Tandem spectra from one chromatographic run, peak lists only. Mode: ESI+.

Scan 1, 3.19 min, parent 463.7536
peak_mz  height
119.0903  14
155.0828  23
182.1419  17
195.1078  12
202.1177  15
215.1126  15
226.1164  20
233.1343  15
237.1985  27
242.1134  13
244.1228  11
245.1138  100
246.1155  13
261.1409  14
267.2686  8
268.7519  12
297.0596  13
342.1908  24
344.1859  15
345.1908  13
350.1689  12
358.2163  11
373.1772  11
433.2121  10
441.2227  13
441.2503  9
444.2799  10
458.2450  11

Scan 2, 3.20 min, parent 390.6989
peak_mz  height
143.0975  12
143.1199  28
144.1147  14
149.0255  9
166.0834  13
171.1136  100
172.1081  12
193.0925  29
211.1411  12
215.1428  11
217.1365  13
227.1013  15
235.1395  11
249.1429  11
262.1317  13
263.1376  12
268.1639  10
271.1469  12
306.1388  14
307.1642  9
320.1437  18
341.1000  12
344.1756  12
347.2198  12
366.1751  11
369.0187  10
382.1730  11
390.7021  18

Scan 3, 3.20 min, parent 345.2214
peak_mz  height
86.0827  4
91.0513  3
110.0686  19
116.0694  36
117.0753  4
125.0945  3
136.0756  3
138.0626  6
155.1572  3
166.0594  13
178.1327  10
184.1506  6
193.1312  4
206.1236  7
207.1595  5
223.1533  55
224.1605  5
229.1518  100
230.1573  14
234.1215  7
249.0970  3
251.1481  69
252.1509  7
261.1347  5
279.1408  5
281.1637  3
324.2298  3
330.1946  5

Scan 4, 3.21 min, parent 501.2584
peak_mz  height
183.1492  2
204.1417  3
213.0854  7
230.1134  100
231.1161  14
233.1282  3
261.1200  4
337.2214  5
365.2144  3

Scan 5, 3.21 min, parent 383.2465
peak_mz  height
130.0470  7
147.0792  9
161.8808  5
169.1313  20
170.1268  7
183.1471  10
185.1100  8
185.1615  23
195.1520  11
197.1209  6
213.1581  38
214.1495  5
218.1407  5
226.1205  6
227.0970  8
244.0257  5
244.0976  10
244.1282  100
245.1338  5
267.2096  5
274.1493  5
277.1639  6
310.1866  5
311.2098  8
326.2407  10
327.2443  4
343.1991  9
344.1826  5

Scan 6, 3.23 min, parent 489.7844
peak_mz  height
136.0697  3
173.1272  32
174.1276  5
175.1371  3
183.1501  3
195.1143  4
198.1234  8
201.1240  10
226.1121  6
227.1197  4
229.1527  57
230.1593  6
243.1176  3
263.1411  4
312.1578  4
323.1321  5
325.1902  4
326.2042  100
327.2039  14
329.2198  5
340.1608  23
341.1666  4
357.2161  3
420.2187  3
425.2488  3
453.2070  3
453.2426  16
454.2516  8

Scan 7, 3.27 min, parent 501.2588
peak_mz  height
116.0695  21
136.0761  16
173.1263  23
174.1291  12
183.1448  8
201.1219  26
213.0818  9
215.1332  36
217.1308  9
226.1182  34
230.1133  100
231.1193  12
233.1306  9
240.1682  8
253.1433  8
263.1382  8
294.1776  8
313.1960  9
316.1900  8
337.2215  12
340.1328  9
340.1701  15
341.1511  8
348.1886  12
360.1926  8
415.1989  7
427.2302  9
453.2487  15

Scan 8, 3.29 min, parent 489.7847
peak_mz  height
106.0661  8
116.0702  18
120.0750  8
128.1060  7
136.0734  9
167.1162  7
173.1261  51
198.0843  13
200.1269  9
201.1215  11
202.1241  7
203.0992  31
226.1190  37
229.1519  37
230.1572  14
243.1017  16
245.1216  8
253.0943  8
254.1444  8
324.1275  8
326.2083  100
327.2008  15
340.1607  27
341.1566  7
360.1816  7
453.2442  18
454.2444  10
488.2801  7

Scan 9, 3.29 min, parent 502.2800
peak_mz  height
86.0940  29
119.0882  15
133.0572  23
173.1277  51
183.1465  24
195.1103  17
198.1253  21
201.1198  41
202.1211  19
212.0987  16
215.1356  100
217.1125  35
226.1184  17
229.1548  23
230.1107  38
231.1170  22
235.1375  19
245.1031  18
245.1250  18
263.1382  22
285.1259  18
295.1374  17
298.1748  18
337.2224  21
340.1576  32
425.2752  15
426.2519  24
453.2409  39

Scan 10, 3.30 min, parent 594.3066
peak_mz  height
115.0837  16
116.0811  18
129.1007  14
184.1062  24
191.0782  13
203.1019  14
227.1093  14
235.1173  17
235.1371  40
245.1318  13
251.0995  15
252.1330  20
263.1121  31
263.1382  55
280.0952  14
317.1448  100
318.1488  25
337.2186  29
338.2305  15
365.1900  16
381.1963  14
452.0471  16
472.2343  15
474.2097  17
479.2519  16
507.2496  40
577.3276  18
584.2945  18

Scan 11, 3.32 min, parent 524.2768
peak_mz  height
102.0509  5
116.0698  5
171.1465  64
195.1074  5
199.1429  100
200.1454  9
226.1192  6
230.1107  5
245.1107  30
249.0852  5
267.0983  5
282.1489  7
283.1391  5
296.1936  7
321.1056  4
376.6833  7
383.2078  8
395.1537  7
395.1849  6
425.2097  56
425.7091  34
426.7018  6
429.2180  5
455.2621  5
480.2599  15
481.2561  4
508.2418  8
524.2789  9

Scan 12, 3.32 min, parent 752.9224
peak_mz  height
215.1383  100
216.1407  12
226.1208  22
230.1101  28
244.1348  10
312.1870  13
316.1888  16
323.1354  8
325.1693  12
340.1588  36
341.1642  13
365.2106  12
391.2313  25
436.2058  10
453.2391  11
454.2542  8
523.2333  12
537.3101  8
542.2909  9
545.2885  15
620.3373  8
635.3390  11
636.3575  20
637.3325  8
638.3364  13
638.3649  17
653.3638  94
654.3769  37

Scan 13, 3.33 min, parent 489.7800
peak_mz  height
106.0468  12
116.0740  13
120.0772  10
136.0757  15
171.1149  12
173.1303  16
183.1498  29
200.1307  12
201.1213  13
217.1369  23
219.1315  23
226.1240  16
229.1523  40
235.1481  44
244.1255  21
245.1234  16
263.1398  66
264.1405  15
326.2042  100
327.2029  25
337.2157  14
340.1516  17
373.2084  11
380.1921  10
399.1993  15
453.2446  17
470.2641  21
471.2672  12

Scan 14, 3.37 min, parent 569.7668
peak_mz  height
110.0689  26
136.0716  34
213.0884  14
215.1426  23
230.0734  20
230.1129  100
231.1211  17
235.1413  38
246.0836  14
263.1086  19
310.2731  14
339.1273  14
344.1873  14
345.6622  18
349.1493  20
375.1879  18
394.7144  15
405.7408  14
441.2193  46
446.1657  14
472.0794  14
480.4681  20
525.2584  25
526.7618  16
532.2354  15
534.2181  29
543.2888  14
569.7740  52

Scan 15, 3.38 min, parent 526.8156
peak_mz  height
169.1096  6
169.1315  7
171.1120  7
171.1479  4
185.1045  4
197.1305  6
199.1443  6
226.1486  3
229.1088  6
229.1532  100
230.1567  14
231.1526  3
280.1662  4
284.1942  7
356.1992  5
365.2191  3
371.2058  4
393.2233  3
397.2802  8
410.2496  4
413.2210  3
425.2104  5
425.7130  5
441.7673  6
461.2657  5
523.3387  8
524.3367  3
526.8154  45

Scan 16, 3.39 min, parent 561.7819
peak_mz  height
136.0755  52
137.0788  9
187.1021  9
217.1276  25
230.1093  52
235.0978  9
235.1434  86
236.1465  11
237.1446  9
245.1330  14
263.1367  100
264.1402  19
293.1273  11
357.1803  12
359.2095  28
360.1948  17
373.2207  14
405.2148  12
420.2318  9
430.7183  16
501.2569  9
502.2396  12
503.2683  9
507.2252  9
512.7609  9
519.2449  11
527.2924  25
528.3018  23

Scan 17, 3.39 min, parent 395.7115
peak_mz  height
86.0978  59
91.0517  22
116.0739  19
118.0824  34
127.0687  21
170.1011  18
173.0982  17
185.1254  15
195.1086  22
199.1195  22
217.1310  54
218.1385  14
229.1543  100
233.1232  58
234.1234  26
245.1326  53
251.1715  16
253.1499  18
261.1228  76
274.1689  19
286.1743  32
290.1512  15
302.1534  42
318.1504  34
365.2036  21
367.1664  20
381.1681  14
390.1786  26

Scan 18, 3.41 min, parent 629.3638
peak_mz  height
159.0710  17
183.1456  23
184.1461  15
198.1154  16
204.2057  16
212.0914  18
215.1393  16
227.0981  21
229.1555  19
230.1167  27
230.1578  16
242.1501  19
284.1370  35
300.1845  15
326.2026  13
328.2175  53
329.1848  15
329.2248  29
337.2356  16
343.1865  14
358.2145  14
370.1660  14
373.1811  14
383.2143  16
403.2262  21
425.2659  15
512.2900  17
629.3646  100

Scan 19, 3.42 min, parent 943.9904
peak_mz  height
169.1346  8
203.1147  8
212.1292  8
217.1296  12
240.1657  10
263.1356  9
266.1308  8
321.1909  11
323.1772  9
337.2177  10
340.1236  9
369.1984  11
390.1574  11
399.1897  12
440.2394  15
440.2670  13
441.2617  10
527.2791  9
571.3220  11
574.3018  8
609.3650  8
682.2066  8
796.7615  8
812.9114  8
835.3777  8
921.9952  8
941.4216  10
943.9936  100

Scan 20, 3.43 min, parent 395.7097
peak_mz  height
110.0694  23
136.0752  42
183.1370  30
217.1345  88
229.1532  100
230.1636  39
234.1123  26
235.1377  32
237.1384  42
245.1312  43
246.1123  34
261.1226  84
270.7469  42
286.1763  26
302.1465  48
314.1870  22
318.1479  22
332.2068  32
334.0947  23
341.1609  31
345.1921  22
350.2045  27
364.1719  34
371.2041  23
383.2257  26
384.2314  26
387.2160  24
395.7056  24

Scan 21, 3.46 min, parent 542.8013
peak_mz  height
152.0665  29
197.1242  41
228.1180  24
229.1484  60
235.1430  20
240.1631  21
262.1637  22
263.1357  85
264.1383  26
268.1582  21
274.0637  22
298.1752  22
302.7966  25
310.1542  25
339.2074  21
341.9327  25
360.1894  100
361.2000  38
397.2433  21
409.2179  22
410.0981  24
424.4841  26
433.9350  34
463.1700  22
485.2158  26
498.4859  27
507.4955  22
525.9589  22

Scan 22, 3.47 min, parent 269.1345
peak_mz  height
82.0256  13
95.0853  7
135.0766  8
180.9465  7
202.9461  2
211.0542  8
211.2116  8
228.0968  3
229.1190  14
252.2432  8
267.1067  7
269.1373  100

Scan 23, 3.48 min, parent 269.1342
peak_mz  height
101.0589  100
123.1100  78
154.0611  89

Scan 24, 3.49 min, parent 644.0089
peak_mz  height
86.0976  24
128.0757  20
186.1232  24
200.1450  27
202.1248  25
213.1215  82
214.1227  35
214.1527  27
223.0676  29
231.1703  22
247.0987  19
254.1573  20
259.1403  20
270.1147  22
282.1504  21
291.9826  19
302.1611  20
315.1945  20
321.1477  26
360.1938  27
390.1974  20
401.0517  24
427.2683  20
430.2050  22
436.2013  21
499.7707  25
604.7328  29
644.0102  100

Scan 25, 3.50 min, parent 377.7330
peak_mz  height
116.0715  48
147.0736  27
167.0805  39
169.1290  26
175.1122  38
184.1533  24
185.0086  27
195.1413  27
197.1195  48
229.1505  100
230.1600  47
252.1348  35
265.1499  41
282.1978  71
294.8173  31
313.0991  20
317.1511  27
330.9166  31
331.2171  27
337.1749  11
345.1427  25
352.2566  37

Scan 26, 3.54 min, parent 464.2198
peak_mz  height
108.0565  26
121.0882  29
136.0800  28
193.1350  25
211.1846  28
217.1217  25
217.1354  33
236.0674  24
245.1233  25
247.0573  33
247.1388  26
255.0927  31
277.0930  48
281.2206  23
286.1736  29
291.0919  25
308.0887  28
325.1120  28
326.1052  42
331.1355  28
344.1790  26
351.1043  35
369.1013  30
407.6826  100
408.1661  50
416.1382  27
428.1779  26
437.1629  23

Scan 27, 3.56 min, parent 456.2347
peak_mz  height
108.0799  2
136.0739  33
137.0804  2
217.1302  2
229.1522  8
235.1429  100
236.0904  3
236.1472  14
237.1364  4
249.0838  5
263.1378  69
264.1419  12
265.1540  3
285.1233  4
286.1786  3
292.1268  14
310.1215  2
316.1681  3
325.1642  2
325.6781  5
365.2132  2
382.1779  2
383.2332  9
393.1932  2
405.2146  3
406.7123  2
439.1953  11
440.2028  4

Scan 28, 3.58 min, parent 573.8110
peak_mz  height
171.1472  100
172.1503  13
173.1569  7
195.1147  10
199.1434  56
200.1425  25
217.1295  13
230.1136  13
233.1651  8
245.1315  9
248.1006  8
249.0886  8
326.1734  9
344.1781  35
366.1605  8
379.2108  9
381.1992  7
425.2061  9
426.7155  9
449.2505  10
474.7397  65
475.2511  23
475.7370  8
480.2604  20
494.2505  12
508.2247  11
509.2182  7
573.8130  22

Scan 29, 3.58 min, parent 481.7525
peak_mz  height
116.0701  11
120.0780  100
121.0825  24
169.0994  11
171.1117  21
172.0990  12
199.1124  13
215.1279  10
217.1336  26
220.1465  11
220.1776  12
223.1072  75
224.1138  10
226.1073  10
227.0967  15
229.1557  18
245.1281  23
246.1316  11
264.1597  12
268.1727  11
298.1757  10
300.1850  10
322.1825  14
326.1601  17
327.1615  17
344.2008  10
397.2130  19
416.2355  15

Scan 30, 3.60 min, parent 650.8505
peak_mz  height
136.0742  3
147.0723  3
156.0835  3
173.1250  8
183.1443  3
201.1223  22
202.1247  6
213.0844  13
217.1315  4
230.1119  100
231.1150  8
232.1160  3
240.1716  3
245.1331  4
252.1355  4
254.1453  3
261.1238  5
262.1288  4
298.1781  5
300.1903  20
301.1909  5
337.2206  13
338.2305  6
365.2184  5
462.2470  3
463.2492  18
560.2969  4
594.3226  10

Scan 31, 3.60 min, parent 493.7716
peak_mz  height
116.0702  100
118.0835  7
136.0755  9
155.0743  6
156.0847  6
183.1445  27
185.1518  6
211.1137  6
217.0801  6
217.1373  10
229.1517  10
235.1433  31
240.1750  12
245.1191  10
246.1206  6
252.1312  12
263.1362  23
268.1600  9
273.1303  7
317.1878  6
325.0027  6
337.1778  6
337.2208  13
362.7025  7
365.2185  13
383.2299  7
384.2314  6
399.2042  13

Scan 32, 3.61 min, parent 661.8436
peak_mz  height
116.0604  28
169.1360  19
173.1289  39
192.0705  17
197.1333  21
201.1203  100
205.1131  21
209.0579  19
213.0849  27
223.1154  26
230.1070  30
235.1148  38
244.1271  49
252.1256  17
252.1496  20
291.1035  27
301.1942  21
326.2004  28
346.1704  31
373.1979  20
392.1717  20
413.2355  22
423.1859  18
451.2257  19
463.2526  40
554.3198  18
556.2132  20
616.3245  25

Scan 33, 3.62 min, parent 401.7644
peak_mz  height
110.0661  11
115.9559  9
133.1048  7
167.0644  9
170.0543  10
178.1400  9
183.1455  9
207.1578  12
211.1393  11
224.1576  6
229.1552  100
230.1598  5
236.1304  7
249.8252  5
251.1519  21
252.1504  18
253.1462  8
261.1419  12
289.1062  5
324.2325  7
325.2210  11
346.2114  5
361.1175  6
362.1839  5
364.2302  31
365.2320  7
376.2040  7
397.1757  6

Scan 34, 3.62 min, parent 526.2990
peak_mz  height
116.0734  32
130.0628  16
169.0847  16
170.0783  15
171.0882  51
197.1326  18
209.1674  17
210.1259  20
215.1298  48
216.1348  20
227.1472  22
229.1564  18
235.1312  39
239.0861  24
240.0803  16
263.1407  28
267.1473  20
273.0990  17
285.1757  16
296.1577  16
312.1690  52
370.1880  26
395.2271  24
411.1804  18
434.3159  17
445.2733  18
478.2794  17
526.3006  100

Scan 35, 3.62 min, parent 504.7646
peak_mz  height
110.0711  48
136.0752  26
137.0725  20
178.2255  18
187.1071  12
221.0884  13
224.0434  16
229.1432  21
235.1427  100
236.1475  36
245.1120  17
261.1466  24
292.1448  13
303.1321  12
348.1699  10
359.1807  8
360.2101  9
388.6717  7
393.1869  5
405.1715  18
447.1926  18
448.1426  13
486.2211  13
502.2621  16

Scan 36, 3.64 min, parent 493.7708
peak_mz  height
116.0700  100
117.0724  9
119.0477  10
136.0806  8
154.1201  7
183.1473  7
187.0989  9
211.1418  11
217.1215  12
235.1411  9
236.1490  8
245.1199  10
252.1014  11
255.1104  12
261.1197  8
263.1416  32
264.1346  17
273.1652  11
337.2256  29
338.1217  11
338.2308  7
364.1105  10
365.2138  19
372.1792  11
383.2354  13
395.2623  7
399.1939  9
484.2775  6

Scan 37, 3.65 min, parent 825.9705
peak_mz  height
228.9178  6
244.1230  18
245.8907  6
246.9136  6
247.8788  12
264.8927  7
295.1424  6
312.1492  6
317.8917  9
337.8924  13
338.2100  7
339.9349  7
358.9092  7
385.1722  9
389.2480  7
402.1769  8
451.9554  6
452.1694  7
467.9125  9
507.1513  7
545.2541  6
556.3085  7
557.3491  7
673.9400  6
693.9316  9
695.9803  6
810.3439  6
825.9651  100

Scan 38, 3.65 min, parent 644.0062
peak_mz  height
155.0690  25
168.1170  33
173.0766  28
182.0879  30
195.1171  22
199.0866  21
199.1434  31
206.1086  27
211.1371  25
215.1378  20
235.0540  30
245.1340  20
246.1157  25
264.1492  23
281.1482  20
294.9113  23
342.2749  20
383.2251  23
422.2541  23
427.2639  22
435.1766  21
450.2628  21
455.2619  23
464.2777  33
550.2967  22
625.3394  28
635.8062  21
644.0148  100

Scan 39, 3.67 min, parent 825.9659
peak_mz  height
185.0893  15
217.1382  12
219.1316  16
234.1351  13
235.1123  12
236.1429  13
263.9048  15
284.8873  13
335.8845  16
337.8981  16
356.2108  13
357.2015  14
360.8887  16
469.9247  15
496.2325  12
579.9456  13
581.9241  12
604.7359  12
612.2842  13
613.4069  14
644.0157  13
693.8472  12
744.4376  14
748.2542  13
810.3338  15
822.0112  12
823.3204  12
825.9676  100

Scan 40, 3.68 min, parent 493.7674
peak_mz  height
104.0558  37
113.0586  26
116.0702  100
136.0630  19
181.0673  12
183.1435  27
185.1602  24
213.1561  26
215.1157  17
227.0967  24
229.1509  18
235.1528  13
240.0972  30
245.1231  36
250.0147  33
254.1612  20
263.1355  47
265.1104  17
280.1333  26
280.1930  23
325.1203  23
337.2320  27
360.1991  17
365.2140  32
474.2061  18
480.2787  18
483.2990  16
491.2888  18

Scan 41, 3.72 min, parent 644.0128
peak_mz  height
101.0740  14
116.0729  30
120.0646  20
169.0841  19
173.0754  15
212.0946  13
229.1484  24
240.1719  16
241.1441  22
242.1492  13
245.1153  24
250.0966  17
264.1390  13
286.1555  17
290.9726  17
321.9171  16
330.1638  18
332.1596  19
350.2053  16
379.1493  14
379.2281  14
480.3094  13
492.1909  16
522.2635  17
523.2433  13
568.2862  14
583.2978  13
644.0111  100

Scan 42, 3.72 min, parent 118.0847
peak_mz  height
118.0536  9
118.0837  100

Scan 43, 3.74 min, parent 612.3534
peak_mz  height
118.0886  14
169.1366  10
171.1474  47
195.1106  11
199.1440  100
200.1486  10
209.0997  9
217.1310  11
227.1064  30
229.1150  9
233.1696  11
245.1275  29
247.1380  10
253.1875  15
298.2129  54
299.2088  16
342.1893  14
343.1805  9
344.1827  73
345.1808  9
346.1881  10
365.2049  11
427.2638  16
428.2700  9
456.2679  10
472.2962  13
583.3232  30
584.3460  13

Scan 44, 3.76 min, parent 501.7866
peak_mz  height
86.0956  7
136.0718  21
155.0775  7
185.1629  43
186.1527  6
213.1609  35
217.1356  27
229.1541  100
230.1619  16
245.1256  22
246.1293  10
252.1349  13
261.1275  14
271.1465  6
286.1702  11
289.0855  11
327.2142  7
331.1735  7
331.2133  8
347.2090  6
376.2227  24
377.2244  11
383.2338  51
384.2281  16
399.1960  13
408.1831  12
473.2717  11
478.7712  8

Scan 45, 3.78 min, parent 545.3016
peak_mz  height
116.0696  25
155.0798  8
173.1238  48
183.1418  9
201.1197  81
202.1242  12
203.1300  6
217.1339  12
229.1512  95
230.1519  6
245.1279  8
255.1647  7
263.1362  8
275.1723  5
279.1436  7
286.1721  20
300.1883  87
301.1927  10
383.2274  100
384.2349  10
399.1965  14
399.2329  8
408.1841  8
435.2545  8
463.2548  41
464.2501  13
530.3041  13
531.3063  6

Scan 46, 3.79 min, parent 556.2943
peak_mz  height
95.0110  23
136.0865  14
137.0807  19
171.1578  21
173.1263  100
195.0759  14
201.1194  73
211.1270  18
227.0965  16
229.1555  31
247.1091  15
255.1472  16
298.1738  15
300.1902  67
348.1693  18
358.1790  16
383.2299  27
391.2151  17
405.1017  17
433.0742  15
485.2240  17
494.1871  27
534.2209  15
536.2445  17
537.2654  21
537.8161  14
538.2673  17
553.3511  17

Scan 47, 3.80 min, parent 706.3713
peak_mz  height
116.0685  8
155.0807  7
186.1197  6
213.0824  10
215.1320  9
230.0379  7
230.1109  100
252.1250  11
266.1546  7
268.1653  6
300.1348  8
326.2018  6
337.2264  20
346.1776  6
365.2105  8
365.2435  9
366.2440  7
383.2146  12
411.2201  14
412.2155  9
413.2747  12
478.3013  12
574.2783  11
576.3386  9
594.3198  7
594.3556  6
595.2120  6
617.3572  6

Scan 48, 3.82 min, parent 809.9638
peak_mz  height
200.1363  5
228.1246  4
263.1368  31
264.1454  2
266.1483  3
304.1619  2
308.1461  2
308.1912  3
312.1883  2
360.1192  3
360.1895  100
361.1912  28
362.1989  8
409.2420  5
426.2650  3
459.2632  10
460.2691  3
523.2777  3
626.3419  2
633.2144  2
695.4072  2

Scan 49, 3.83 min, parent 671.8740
peak_mz  height
169.1331  87
197.0629  16
197.1244  100
198.1374  21
227.1092  26
230.1070  21
262.1118  22
268.1966  21
296.1740  20
296.2027  59
330.1931  21
344.1840  33
345.1524  17
360.1061  16
367.2576  16
395.2633  21
417.2401  19
449.2471  29
455.2570  16
480.2487  22
495.2752  21
509.3226  20
554.1868  18
575.3317  16
577.3139  16
653.2551  20
667.3542  17
671.8716  16

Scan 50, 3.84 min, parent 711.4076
peak_mz  height
164.9342  19
170.0791  15
183.1030  20
197.1306  15
199.1072  23
201.1101  18
207.1250  15
245.1120  14
252.1611  12
253.1208  14
254.1494  14
275.0128  12
298.1794  45
342.1744  26
343.1784  14
344.1769  100
346.1880  17
397.2528  23
413.2522  17
429.2552  16
472.2560  13
489.2239  14
496.3033  22
584.3290  26
594.3503  13
605.6829  17
622.3710  15
639.3425  12

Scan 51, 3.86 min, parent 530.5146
peak_mz  height
101.0730  32
116.0746  24
121.0806  23
157.0888  17
185.1193  18
207.0495  16
217.1299  27
229.1541  28
230.1564  27
234.0478  21
255.0429  15
255.0745  25
255.1105  100
256.1107  18
257.1216  28
262.1473  22
265.1069  23
279.1422  22
283.0919  16
284.1151  35
294.0947  20
311.1118  21
312.1833  13
380.1347  17
380.1713  48
439.1276  16
493.2403  20
512.2669  19

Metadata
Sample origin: Staphylococcus aureus
Mass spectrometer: maXis
Study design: Staphylococcus aureus isolates were obtained from patients with atopic dermatitis, from lesional and nonlesional skin sites. Extracts were analysed by LC-MS/MS to profile the metabolites of the isolates.
Sample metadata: material: bacterial isolate extract; extract: ethyl acetate/methanol 50/50, SPE Oasis HLB; clinical group: atopic dermatitis
Project: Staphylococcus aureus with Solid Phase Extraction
